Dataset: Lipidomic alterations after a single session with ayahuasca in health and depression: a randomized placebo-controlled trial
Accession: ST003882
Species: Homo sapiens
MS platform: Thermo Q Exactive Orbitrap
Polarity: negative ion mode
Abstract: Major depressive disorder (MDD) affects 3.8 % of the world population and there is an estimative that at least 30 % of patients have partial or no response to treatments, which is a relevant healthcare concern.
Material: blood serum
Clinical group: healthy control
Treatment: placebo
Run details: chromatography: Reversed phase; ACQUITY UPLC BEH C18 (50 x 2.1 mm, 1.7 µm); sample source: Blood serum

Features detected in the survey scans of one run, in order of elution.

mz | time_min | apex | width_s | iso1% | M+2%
143.0349 | 11.41 | 2.1e5 | 10 | - | -
399.2751 | 11.41 | 1.6e5 | 6 | - | -
521.5300 | 11.42 | 3.4e5 | 14 | - | -
591.3184 | 11.42 | 2.5e5 | 11 | - | -
358.9461 | 11.42 | 2.5e5 | 10 | - | -
535.5458 | 11.42 | 2.4e5 | 15 | - | -
476.9836 | 11.42 | 2.1e5 | 6 | - | -
362.9820 | 11.43 | 4.1e5 | 85 | - | -
447.2712 | 11.43 | 2.8e5 | 34 | - | -
224.0235 | 11.43 | 2.4e5 | 6 | - | -
141.0231 | 11.44 | 3.2e5 | 4 | - | -
203.9999 | 11.44 | 2.2e5 | 8 | - | -
447.2238 | 11.44 | 2.0e5 | 12 | - | -
145.0869 | 11.44 | 2.0e5 | 6 | - | -
355.0108 | 11.45 | 2.2e5 | 15 | - | -
401.2544 | 11.45 | 1.8e5 | 7 | - | -
365.2363 | 11.45 | 1.8e5 | 5 | - | -
394.2707 | 11.45 | 1.7e5 | 7 | - | -
668.6034 | 11.45 | 1.7e5 | 6 | - | -
369.2647 | 11.45 | 1.6e5 | 6 | - | -
337.2051 | 11.47 | 2.2e5 | 7 | - | -
475.1746 | 11.47 | 2.2e5 | 27 | - | -
451.2106 | 11.47 | 1.9e5 | 4 | - | -
627.0180 | 11.47 | 1.8e5 | 8 | - | -
110.9758 | 11.47 | 1.8e5 | 6 | - | -
340.2938 | 11.48 | 2.8e5 | 68 | - | -
280.9789 | 11.49 | 3.1e5 | 70 | - | -
467.2056 | 11.49 | 2.5e5 | 5 | - | -
195.1027 | 11.49 | 2.3e5 | 4 | - | -
471.2595 | 11.50 | 2.4e5 | 9 | - | -
475.2904 | 11.50 | 2.0e5 | 4 | - | -
703.7334 | 11.51 | 3.4e5 | 8 | 53 | -
848.6541 | 11.51 | 3.1e5 | 10 | - | -
305.1759 | 11.51 | 2.9e5 | 9 | - | -
847.6515 | 11.51 | 2.7e5 | 17 | - | -
341.1605 | 11.51 | 2.0e5 | 14 | - | -
377.9667 | 11.51 | 2.0e5 | 19 | - | -
423.4205 | 11.51 | 2.0e5 | 4 | - | -
267.1238 | 11.51 | 1.9e5 | 9 | - | -
395.3529 | 11.51 | 1.8e5 | 9 | - | -
111.0451 | 11.51 | 1.7e5 | 6 | - | -
371.2801 | 11.51 | 1.7e5 | 9 | - | -
381.2625 | 11.53 | 4.2e5 | 91 | - | -
253.1074 | 11.53 | 2.5e5 | 7 | - | -
241.0719 | 11.53 | 2.3e5 | 4 | - | -
387.2391 | 11.53 | 2.1e5 | 8 | - | -
540.3465 | 11.53 | 2.0e5 | 7 | - | -
170.9112 | 11.53 | 2.0e5 | 19 | - | -
217.0138 | 11.54 | 3.9e5 | 17 | - | -
141.0227 | 11.54 | 3.1e5 | 10 | - | -
469.0293 | 11.54 | 2.9e5 | 78 | - | -
358.9619 | 11.54 | 2.5e5 | 93 | - | -
432.9507 | 11.54 | 2.1e5 | 13 | - | -
182.9887 | 11.54 | 2.0e5 | 10 | - | -
422.3021 | 11.55 | 2.8e5 | 67 | - | -
165.0668 | 11.55 | 2.1e5 | 6 | - | -
208.0155 | 11.55 | 2.1e5 | 15 | - | -
335.1266 | 11.56 | 2.2e5 | 16 | - | -
495.2244 | 11.56 | 2.1e5 | 14 | - | -
411.1791 | 11.56 | 2.1e5 | 9 | - | -
451.2111 | 11.56 | 2.1e5 | 6 | - | -
377.1822 | 11.56 | 2.0e5 | 6 | - | -
173.0042 | 11.57 | 2.9e5 | 30 | - | -
409.4050 | 11.57 | 2.0e5 | 5 | - | -
194.9887 | 11.57 | 1.8e5 | 6 | - | -
203.9999 | 11.59 | 2.2e5 | 6 | - | -
149.0608 | 11.59 | 2.1e5 | 13 | - | -
759.7961 | 11.60 | 3.8e5 | 6 | - | -
745.7804 | 11.60 | 3.1e5 | 8 | 70 | -
577.5924 | 11.60 | 2.7e5 | 14 | - | -
233.1030 | 11.60 | 2.3e5 | 10 | - | -
315.2540 | 11.60 | 2.0e5 | 9 | - | -
353.3063 | 11.61 | 2.5e5 | 6 | - | -
178.9783 | 11.61 | 2.4e5 | 9 | - | -
198.9756 | 11.61 | 2.2e5 | 16 | - | -
291.1452 | 11.61 | 1.9e5 | 9 | - | -
591.3186 | 11.62 | 2.3e5 | 8 | - | -
141.0124 | 11.63 | 2.2e5 | 7 | - | -
394.2704 | 11.63 | 2.0e5 | 12 | - | -
427.2340 | 11.63 | 1.9e5 | 5 | - | -
203.9827 | 11.63 | 1.8e5 | 6 | - | -
489.2706 | 11.65 | 3.5e5 | 90 | - | -
385.2234 | 11.65 | 2.9e5 | 49 | - | -
203.0927 | 11.65 | 2.3e5 | 10 | - | -
117.0558 | 11.65 | 2.0e5 | 7 | - | -
413.3269 | 11.65 | 1.7e5 | 6 | - | -
214.1087 | 11.65 | 1.7e5 | 7 | - | -
379.1977 | 11.66 | 2.7e5 | 23 | - | -
419.2396 | 11.66 | 2.4e5 | 6 | - | -
669.2954 | 11.66 | 2.2e5 | 7 | - | -
392.1565 | 11.66 | 1.8e5 | 9 | - | -
424.3879 | 11.66 | 1.6e5 | 4 | - | -
787.8274 | 11.67 | 3.0e5 | 7 | - | -
214.1531 | 11.67 | 2.4e5 | 25 | - | -
287.0447 | 11.67 | 2.1e5 | 10 | - | -
297.1703 | 11.67 | 2.0e5 | 6 | - | -
311.1268 | 11.67 | 2.0e5 | 23 | - | -
450.1982 | 11.68 | 2.2e5 | 9 | - | -
255.0876 | 11.70 | 3.2e5 | 27 | - | -
371.2440 | 11.70 | 2.3e5 | 19 | - | -
801.8426 | 11.70 | 2.2e5 | 7 | - | -
209.0673 | 11.70 | 2.1e5 | 6 | - | -
224.0235 | 11.70 | 2.1e5 | 9 | - | -
353.1735 | 11.70 | 2.1e5 | 9 | - | -
313.2749 | 11.70 | 2.0e5 | 8 | - | -
126.9051 | 11.70 | 2.0e5 | 18 | - | -
447.2237 | 11.71 | 3.7e5 | 66 | - | -
517.3015 | 11.71 | 3.1e5 | 24 | - | -
549.5251 | 11.71 | 3.0e5 | 72 | - | -
321.1112 | 11.71 | 2.1e5 | 16 | - | -
367.2853 | 11.72 | 3.4e5 | 78 | - | -
173.0819 | 11.72 | 3.2e5 | 103 | - | -
443.2286 | 11.72 | 2.7e5 | 61 | - | -
501.3073 | 11.72 | 2.6e5 | 10 | - | -
487.2908 | 11.72 | 2.6e5 | 75 | - | -
283.1185 | 11.72 | 2.5e5 | 33 | - | -
187.0612 | 11.72 | 2.2e5 | 14 | - | -
353.3060 | 11.72 | 2.2e5 | 4 | - | -
227.0536 | 11.72 | 2.1e5 | 11 | - | -
633.6554 | 11.72 | 2.1e5 | 9 | - | -
529.3014 | 11.72 | 2.0e5 | 5 | - | -
375.2389 | 11.73 | 3.5e5 | 103 | - | -
381.3738 | 11.73 | 3.4e5 | 88 | - | -
369.1279 | 11.73 | 2.7e5 | 33 | - | -
343.1396 | 11.73 | 2.7e5 | 6 | - | -
311.1499 | 11.73 | 2.1e5 | 10 | - | -
1163.8938 | 11.73 | 2.0e5 | 12 | - | -
469.1578 | 11.74 | 2.5e5 | 32 | - | -
443.0454 | 11.74 | 1.8e5 | 5 | - | -
357.2283 | 11.76 | 2.6e5 | 27 | - | -
436.1825 | 11.76 | 2.4e5 | 12 | - | -
418.2153 | 11.76 | 2.3e5 | 4 | - | -
337.1424 | 11.76 | 1.9e5 | 6 | - | -
170.9112 | 11.76 | 1.7e5 | 9 | - | -
433.2804 | 11.76 | 1.6e5 | 11 | - | -
327.1450 | 11.77 | 4.1e5 | 100 | - | -
461.2395 | 11.77 | 4.0e5 | 118 | - | -
125.9948 | 11.77 | 3.8e5 | 30 | - | -
216.9920 | 11.77 | 3.4e5 | 12 | - | -
365.2363 | 11.77 | 2.5e5 | 17 | - | -
391.2338 | 11.77 | 2.4e5 | 8 | - | -
254.9612 | 11.77 | 1.9e5 | 6 | - | -
419.2404 | 11.77 | 1.9e5 | 7 | - | -
131.0714 | 11.77 | 1.9e5 | 8 | - | -
627.0178 | 11.77 | 1.8e5 | 16 | - | -
253.1435 | 11.78 | 2.9e5 | 35 | - | -
401.2545 | 11.78 | 2.8e5 | 51 | - | -
467.3740 | 11.78 | 2.6e5 | 20 | - | -
355.1762 | 11.78 | 2.4e5 | 10 | - | -
369.1916 | 11.78 | 2.2e5 | 38 | - | -
264.1606 | 11.78 | 2.1e5 | 13 | - | -
180.0666 | 11.78 | 1.6e5 | 9 | - | -
459.2603 | 11.79 | 3.9e5 | 100 | - | -
231.0873 | 11.79 | 3.2e5 | 46 | - | -
517.3012 | 11.79 | 2.7e5 | 49 | - | -
591.5718 | 11.79 | 2.4e5 | 4 | - | -
297.2072 | 11.79 | 2.1e5 | 12 | - | -
397.2234 | 11.79 | 2.1e5 | 7 | - | -
689.5573 | 11.79 | 1.9e5 | 9 | - | -
543.2826 | 11.79 | 1.7e5 | 6 | - | -
347.1713 | 11.80 | 4.2e5 | 81 | - | -
345.2283 | 11.80 | 4.0e5 | 93 | - | -
487.2547 | 11.80 | 2.8e5 | 73 | - | -
313.2021 | 11.80 | 2.4e5 | 17 | - | -
287.2226 | 11.80 | 1.9e5 | 6 | - | -
318.9952 | 11.80 | 1.9e5 | 11 | - | -
341.2229 | 11.80 | 1.8e5 | 4 | - | -
559.3484 | 11.80 | 1.7e5 | 7 | - | -
303.1450 | 11.82 | 3.9e5 | 81 | - | -
213.0156 | 11.82 | 3.2e5 | 81 | - | -
465.9869 | 11.82 | 2.2e5 | 7 | - | -
243.0873 | 11.82 | 2.2e5 | 30 | - | -
213.0769 | 11.82 | 2.1e5 | 13 | - | -
231.1238 | 11.82 | 2.1e5 | 15 | - | -
413.2543 | 11.82 | 1.9e5 | 7 | - | -
319.1763 | 11.83 | 3.5e5 | 109 | - | -
313.1296 | 11.83 | 3.3e5 | 121 | - | -
668.6026 | 11.83 | 2.5e5 | 4 | - | -
485.3088 | 11.83 | 2.5e5 | 25 | - | -
396.1464 | 11.83 | 2.2e5 | 9 | - | -
301.0107 | 11.83 | 1.8e5 | 6 | - | -
271.1917 | 11.84 | 3.7e5 | 106 | - | -
257.2396 | 11.84 | 2.7e5 | 93 | - | -
371.2802 | 11.84 | 2.6e5 | 11 | - | -
387.2389 | 11.84 | 2.4e5 | 30 | - | -
478.2293 | 11.84 | 2.3e5 | 7 | - | -
227.0537 | 11.84 | 2.2e5 | 7 | - | -
243.1965 | 11.84 | 2.2e5 | 17 | - | -
395.3528 | 11.84 | 2.0e5 | 14 | - | -
523.2555 | 11.84 | 1.8e5 | 7 | - | -
287.9943 | 11.84 | 1.7e5 | 7 | - | -
182.9886 | 11.84 | 1.6e5 | 9 | - | -
459.3274 | 11.85 | 3.3e5 | 77 | - | -
135.0452 | 11.85 | 2.7e5 | 141 | - | -
165.0669 | 11.85 | 2.6e5 | 45 | - | -
461.3122 | 11.85 | 1.9e5 | 7 | - | -
241.1809 | 11.86 | 3.5e5 | 104 | - | -
353.3061 | 11.86 | 2.7e5 | 49 | - | -
670.5735 | 11.86 | 2.6e5 | 25 | - | -
381.1684 | 11.86 | 2.5e5 | 17 | - | -
194.9887 | 11.86 | 1.6e5 | 7 | - | -
341.1603 | 11.88 | 2.8e5 | 60 | - | -
423.4208 | 11.88 | 2.5e5 | 20 | - | -
387.2754 | 11.88 | 2.3e5 | 12 | - | -
431.1917 | 11.88 | 2.2e5 | 12 | - | -
217.0138 | 11.89 | 3.5e5 | 13 | - | -
531.3172 | 11.89 | 2.8e5 | 51 | - | -
355.2124 | 11.89 | 2.4e5 | 12 | - | -
383.3168 | 11.89 | 2.2e5 | 12 | - | -
397.1618 | 11.89 | 2.2e5 | 21 | - | -
233.1031 | 11.89 | 2.0e5 | 4 | - | -
503.2862 | 11.90 | 3.6e5 | 62 | - | -
351.2519 | 11.90 | 2.6e5 | 30 | - | -
410.1630 | 11.90 | 2.5e5 | 11 | - | -
282.2521 | 11.90 | 2.3e5 | 26 | - | -
193.0870 | 11.90 | 2.0e5 | 7 | - | -
215.1290 | 11.91 | 4.1e5 | 70 | - | -
198.1136 | 11.91 | 3.4e5 | 78 | - | -
329.2334 | 11.91 | 3.4e5 | 106 | - | -
514.3045 | 11.91 | 2.5e5 | 6 | - | -
479.3229 | 11.91 | 2.3e5 | 18 | - | -
169.0507 | 11.91 | 2.3e5 | 8 | - | -
126.0925 | 11.91 | 1.9e5 | 5 | - | -
361.2235 | 11.92 | 4.0e5 | 73 | - | -
379.1978 | 11.92 | 3.6e5 | 54 | - | -
467.2055 | 11.92 | 3.3e5 | 12 | - | -
501.2706 | 11.92 | 2.6e5 | 33 | - | -
489.1913 | 11.92 | 2.3e5 | 25 | - | -
436.1829 | 11.92 | 2.1e5 | 6 | - | -
431.2649 | 11.92 | 2.0e5 | 3 | - | -
353.3424 | 11.92 | 1.7e5 | 9 | - | -
141.0920 | 11.92 | 1.6e5 | 5 | - | -
285.2709 | 11.94 | 4.0e5 | 83 | - | -
415.1974 | 11.94 | 3.8e5 | 55 | - | -
301.2021 | 11.94 | 3.5e5 | 102 | - | -
399.2388 | 11.94 | 3.3e5 | 96 | - | -
501.3072 | 11.94 | 2.4e5 | 9 | - | -
144.1110 | 11.94 | 2.2e5 | 12 | - | -
389.2904 | 11.94 | 2.1e5 | 30 | - | -
277.1294 | 11.94 | 1.6e5 | 7 | - | -
285.1346 | 11.95 | 3.8e5 | 98 | - | -
473.2390 | 11.95 | 3.5e5 | 32 | - | -
183.1026 | 11.95 | 3.4e5 | 104 | - | -
509.3534 | 11.95 | 3.4e5 | 44 | - | -
139.0765 | 11.95 | 3.0e5 | 84 | - | -
475.1751 | 11.95 | 2.9e5 | 12 | - | -
418.2153 | 11.95 | 2.7e5 | 12 | - | -
425.1952 | 11.95 | 2.3e5 | 11 | - | -
494.2243 | 11.95 | 2.3e5 | 9 | - | -
369.2647 | 11.95 | 2.0e5 | 18 | - | -
296.0655 | 11.96 | 3.2e5 | 105 | - | -
319.1399 | 11.96 | 2.9e5 | 94 | - | -
327.2178 | 11.96 | 2.8e5 | 78 | - | -
320.1100 | 11.96 | 2.3e5 | 42 | - | -
371.2804 | 11.96 | 1.8e5 | 4 | - | -
111.0451 | 11.96 | 1.7e5 | 10 | - | -
383.2805 | 11.97 | 4.1e5 | 60 | - | -
643.5549 | 11.97 | 3.1e5 | 49 | - | -
355.1762 | 11.97 | 2.7e5 | 36 | - | -
197.9632 | 11.97 | 2.6e5 | 47 | - | -
397.3322 | 11.97 | 2.5e5 | 67 | - | -
245.1759 | 11.97 | 2.1e5 | 6 | - | -
464.0156 | 11.97 | 1.9e5 | 7 | - | -
287.2229 | 11.97 | 1.7e5 | 7 | - | -
173.1183 | 11.98 | 3.8e5 | 115 | - | -
403.2700 | 11.98 | 3.2e5 | 86 | - | -
377.2183 | 11.98 | 2.9e5 | 55 | - | -
377.9668 | 11.98 | 1.8e5 | 7 | - | -
285.2438 | 11.98 | 1.6e5 | 4 | - | -
301.1294 | 12.00 | 3.9e5 | 104 | - | -
303.1815 | 12.00 | 3.9e5 | 78 | - | -
257.1761 | 12.00 | 3.6e5 | 90 | - | -
399.2027 | 12.00 | 3.5e5 | 99 | - | -
217.0140 | 12.00 | 3.2e5 | 4 | - | -
409.4050 | 12.00 | 3.0e5 | 22 | - | -
459.2237 | 12.00 | 2.9e5 | 38 | - | -
382.3412 | 12.00 | 2.9e5 | 25 | - | -
347.2077 | 12.00 | 2.8e5 | 85 | - | -
253.1074 | 12.00 | 2.3e5 | 27 | - | -
489.2331 | 12.00 | 2.3e5 | 9 | - | -
317.1243 | 12.00 | 2.2e5 | 39 | - | -
668.6028 | 12.00 | 2.1e5 | 7 | - | -
363.1665 | 12.00 | 2.0e5 | 7 | - | -
341.2229 | 12.00 | 1.8e5 | 14 | - | -
167.0714 | 12.00 | 1.6e5 | 4 | - | -
323.2208 | 12.01 | 3.5e5 | 102 | - | -
373.2232 | 12.01 | 3.3e5 | 101 | - | -
419.2652 | 12.01 | 3.1e5 | 74 | - | -
355.2854 | 12.01 | 3.0e5 | 67 | - | -
311.2592 | 12.01 | 2.9e5 | 87 | - | -
445.2079 | 12.01 | 2.8e5 | 59 | - | -
141.0226 | 12.01 | 2.5e5 | 15 | - | -
369.1683 | 12.01 | 2.5e5 | 9 | - | -
321.1115 | 12.01 | 2.2e5 | 8 | - | -
457.2450 | 12.02 | 3.6e5 | 76 | - | -
429.2493 | 12.02 | 3.5e5 | 73 | - | -
271.1553 | 12.02 | 3.0e5 | 83 | - | -
471.2599 | 12.02 | 2.4e5 | 12 | - | -
339.1578 | 12.02 | 2.1e5 | 4 | - | -
287.9944 | 12.02 | 2.0e5 | 19 | - | -
431.2653 | 12.02 | 1.9e5 | 6 | - | -
475.2550 | 12.03 | 4.2e5 | 70 | - | -
211.1340 | 12.03 | 4.1e5 | 91 | - | -
155.1078 | 12.03 | 3.9e5 | 93 | - | -
389.2184 | 12.03 | 3.8e5 | 101 | - | -
229.1808 | 12.03 | 3.1e5 | 68 | - | -
311.1499 | 12.03 | 2.4e5 | 14 | - | -
451.3793 | 12.03 | 2.1e5 | 11 | - | -
311.1863 | 12.03 | 1.9e5 | 6 | - | -
187.0612 | 12.03 | 1.8e5 | 4 | - | -
394.1737 | 12.04 | 3.4e5 | 101 | - | -
467.3745 | 12.04 | 2.2e5 | 7 | - | -
168.0303 | 12.04 | 2.2e5 | 15 | - | -
197.0820 | 12.04 | 2.1e5 | 14 | - | -
371.2438 | 12.04 | 2.0e5 | 9 | - | -
391.3061 | 12.04 | 1.8e5 | 7 | - | -
403.2340 | 12.06 | 4.2e5 | 98 | - | -
212.1293 | 12.06 | 4.0e5 | 106 | - | -
433.2444 | 12.06 | 3.3e5 | 51 | - | -
127.0765 | 12.06 | 3.3e5 | 105 | - | -
643.5547 | 12.06 | 3.2e5 | 69 | - | -
385.2597 | 12.06 | 3.0e5 | 50 | - | -
149.0607 | 12.06 | 2.7e5 | 25 | - | -
355.2128 | 12.06 | 2.7e5 | 7 | - | -
359.2440 | 12.06 | 2.4e5 | 40 | - | -
214.1087 | 12.06 | 2.3e5 | 36 | - | -
297.1705 | 12.06 | 2.2e5 | 11 | - | -
282.2523 | 12.06 | 2.1e5 | 8 | - | -
353.1735 | 12.06 | 2.0e5 | 12 | - | -
170.9113 | 12.06 | 1.8e5 | 10 | - | -
171.0663 | 12.07 | 3.3e5 | 53 | - | -
245.1395 | 12.07 | 3.3e5 | 86 | - | -
457.2808 | 12.07 | 3.3e5 | 84 | - | -
387.1662 | 12.07 | 3.2e5 | 95 | - | -
253.1436 | 12.07 | 3.2e5 | 40 | - | -
141.0112 | 12.07 | 2.9e5 | 4 | - | -
125.0972 | 12.07 | 2.8e5 | 60 | - | -
228.0408 | 12.07 | 2.3e5 | 23 | - | -
151.0764 | 12.07 | 1.9e5 | 5 | - | -
309.2051 | 12.08 | 3.7e5 | 86 | - | -
214.1532 | 12.08 | 3.3e5 | 32 | - | -
311.2229 | 12.08 | 3.3e5 | 91 | - | -
343.2124 | 12.08 | 2.8e5 | 87 | - | -
166.0873 | 12.08 | 2.6e5 | 75 | - | -
357.2284 | 12.08 | 2.6e5 | 54 | - | -
264.1608 | 12.08 | 2.1e5 | 12 | - | -
301.0108 | 12.08 | 2.0e5 | 11 | - | -
355.1528 | 12.08 | 2.0e5 | 12 | - | -
545.3330 | 12.08 | 1.9e5 | 9 | - | -
353.2699 | 12.08 | 1.6e5 | 7 | - | -
401.1816 | 12.09 | 3.5e5 | 99 | - | -
305.1760 | 12.09 | 3.4e5 | 76 | - | -
269.1396 | 12.09 | 3.1e5 | 92 | - | -
137.0608 | 12.09 | 2.5e5 | 66 | - | -
377.1818 | 12.09 | 2.3e5 | 8 | - | -
381.1321 | 12.09 | 1.8e5 | 7 | - | -
287.1502 | 12.10 | 3.8e5 | 76 | - | -
561.3267 | 12.10 | 3.7e5 | 70 | - | -
299.2229 | 12.10 | 3.4e5 | 94 | - | -
281.1744 | 12.10 | 2.9e5 | 43 | - | -
112.0768 | 12.10 | 2.7e5 | 89 | - | -
351.2517 | 12.10 | 2.6e5 | 14 | - | -
818.5909 | 12.10 | 2.4e5 | 6 | - | -
425.3637 | 12.10 | 1.9e5 | 14 | - | -
236.1056 | 12.10 | 1.9e5 | 4 | - | -
321.1555 | 12.12 | 3.2e5 | 86 | - | -
194.9887 | 12.12 | 2.3e5 | 14 | - | -
391.2339 | 12.12 | 1.9e5 | 4 | - | -
158.1267 | 12.13 | 3.7e5 | 148 | - | -
195.1027 | 12.13 | 2.5e5 | 23 | - | -
313.2022 | 12.13 | 2.5e5 | 10 | - | -
150.0019 | 12.13 | 2.1e5 | 20 | - | -
207.0663 | 12.13 | 1.9e5 | 12 | - | -
353.2159 | 12.13 | 1.7e5 | 6 | - | -
415.2706 | 12.13 | 1.5e5 | 5 | - | -
371.2076 | 12.14 | 4.3e5 | 59 | - | -
419.2284 | 12.14 | 3.5e5 | 57 | - | -
216.9920 | 12.14 | 3.1e5 | 7 | - | -
325.2008 | 12.14 | 3.1e5 | 88 | - | -
413.2544 | 12.14 | 2.3e5 | 6 | - | -
283.2282 | 12.14 | 2.3e5 | 41 | - | -
353.3424 | 12.14 | 2.0e5 | 15 | - | -
425.3274 | 12.15 | 3.4e5 | 76 | - | -
661.5484 | 12.15 | 3.3e5 | 94 | - | -
391.1976 | 12.15 | 3.0e5 | 85 | - | -
366.9933 | 12.15 | 2.1e5 | 7 | - | -
167.0714 | 12.15 | 2.0e5 | 8 | - | -
591.5717 | 12.15 | 2.0e5 | 8 | - | -
381.1686 | 12.15 | 1.9e5 | 9 | - | -
287.1138 | 12.17 | 4.0e5 | 119 | - | -
352.2130 | 12.17 | 2.3e5 | 41 | - | -
144.1111 | 12.17 | 2.0e5 | 7 | - | -
117.0558 | 12.17 | 2.0e5 | 8 | - | -
127.0401 | 12.18 | 3.3e5 | 31 | - | -
169.0507 | 12.18 | 2.4e5 | 14 | - | -
214.1895 | 12.18 | 1.8e5 | 13 | - | -
461.2758 | 12.19 | 3.4e5 | 40 | - | -
382.3411 | 12.19 | 2.7e5 | 16 | - | -
423.4207 | 12.19 | 2.7e5 | 33 | - | -
313.2749 | 12.19 | 2.5e5 | 25 | - | -
